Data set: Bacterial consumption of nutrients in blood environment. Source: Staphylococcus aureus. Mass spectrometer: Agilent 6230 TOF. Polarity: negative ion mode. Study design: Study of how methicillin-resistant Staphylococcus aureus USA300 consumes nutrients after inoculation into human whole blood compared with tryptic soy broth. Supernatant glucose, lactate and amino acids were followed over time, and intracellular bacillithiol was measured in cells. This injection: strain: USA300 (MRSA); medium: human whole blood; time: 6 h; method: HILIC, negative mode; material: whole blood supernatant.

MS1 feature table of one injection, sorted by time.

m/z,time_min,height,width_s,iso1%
508.155,0.75,1.7e4,12,-
807.080,0.75,1.6e4,11,-
812.040,0.75,1.4e4,10,-
433.061,0.75,1.4e4,10,-
516.170,0.75,1.2e4,12,-
622.975,0.75,1.0e4,10,-
523.153,0.75,9.7e3,9,-
536.170,0.75,9.4e3,11,-
275.017,0.75,8.8e3,12,-
532.169,0.75,8.4e3,11,-
441.026,0.75,8.0e3,8,-
465.001,0.75,7.8e3,11,-
837.037,0.75,7.5e3,8,-
802.131,0.75,7.0e3,8,-
832.972,0.75,6.1e3,10,-
254.987,0.76,3.5e4,6,-
231.008,0.76,2.9e4,5,-
427.213,0.76,2.8e4,12,25
246.045,0.76,2.6e4,10,-
378.032,0.76,2.4e4,11,-
79.957,0.76,2.4e4,12,-
57.976,0.76,2.1e4,5,-
471.241,0.76,1.6e4,12,-
491.277,0.76,1.5e4,12,-
462.089,0.76,1.5e4,13,40
286.931,0.76,1.3e4,9,-
479.281,0.76,1.3e4,10,-
276.000,0.76,1.2e4,11,-
345.970,0.76,1.2e4,14,-
469.227,0.76,9.8e3,11,-
425.190,0.76,9.2e3,4,-
631.994,0.76,9.1e3,10,-
205.989,0.76,9.1e3,11,-
453.227,0.76,8.5e3,10,-
423.997,0.76,8.2e3,11,-
535.302,0.76,7.7e3,10,-
383.149,0.76,7.3e3,12,-
474.009,0.76,7.1e3,7,-
509.284,0.76,7.1e3,7,-
299.769,0.76,6.6e3,10,-
557.182,0.76,6.6e3,10,-
401.203,0.76,6.5e3,4,-
647.970,0.76,6.1e3,8,-
420.073,0.76,6.0e3,11,-
371.185,0.78,2.4e4,13,-
246.003,0.78,1.8e4,10,-
249.963,0.78,1.6e4,17,-
413.199,0.78,1.1e4,12,-
443.897,0.78,1.1e4,9,-
260.021,0.78,1.1e4,6,-
232.008,0.78,9.8e3,6,-
192.914,0.78,9.1e3,7,-
514.902,0.78,7.1e3,6,-
385.175,0.78,6.8e3,7,-
498.927,0.80,2.8e4,10,-
344.977,0.80,1.7e4,14,-
259.000,0.80,1.6e4,7,-
1111.008,0.80,1.4e4,13,-
445.894,0.80,1.4e4,8,-
529.256,0.80,1.1e4,8,49
194.911,0.80,9.0e3,7,-
261.007,0.81,1.5e4,12,-
312.837,0.81,1.2e4,11,-
722.264,0.81,9.0e3,11,54
489.842,0.81,8.7e3,5,-
481.993,0.81,8.6e3,9,-
500.913,0.81,6.1e3,6,-
341.033,0.83,2.8e4,11,-
245.753,0.83,2.1e4,17,-
499.000,0.83,1.8e4,9,-
562.213,0.83,1.2e4,12,-
700.283,0.83,1.1e4,11,-
308.839,0.83,9.4e3,11,-
534.171,0.83,9.2e3,8,-
200.813,0.83,9.1e3,11,-
434.086,0.83,8.0e3,11,-
716.279,0.83,6.6e3,8,-
513.998,0.83,6.3e3,5,-
346.972,0.85,2.1e4,13,-
348.955,0.85,1.8e4,14,-
437.976,0.85,1.1e4,6,-
331.654,0.85,1.0e4,6,-
484.081,0.85,9.6e3,11,-
294.687,0.85,9.3e3,5,-
289.701,0.85,9.1e3,8,-
483.994,0.85,8.1e3,8,-
434.079,0.85,7.9e3,9,-
435.029,0.85,7.4e3,11,-
379.032,0.85,7.3e3,8,-
410.960,0.85,7.2e3,7,-
738.254,0.85,7.0e3,8,-
285.706,0.86,3.3e4,9,-
287.703,0.86,2.5e4,16,-
448.107,0.86,1.8e4,12,-
218.788,0.86,1.7e4,10,-
349.999,0.86,1.7e4,9,-
353.090,0.86,1.7e4,17,-
226.761,0.86,1.5e4,9,-
303.679,0.86,1.3e4,12,-
423.001,0.86,1.3e4,12,-
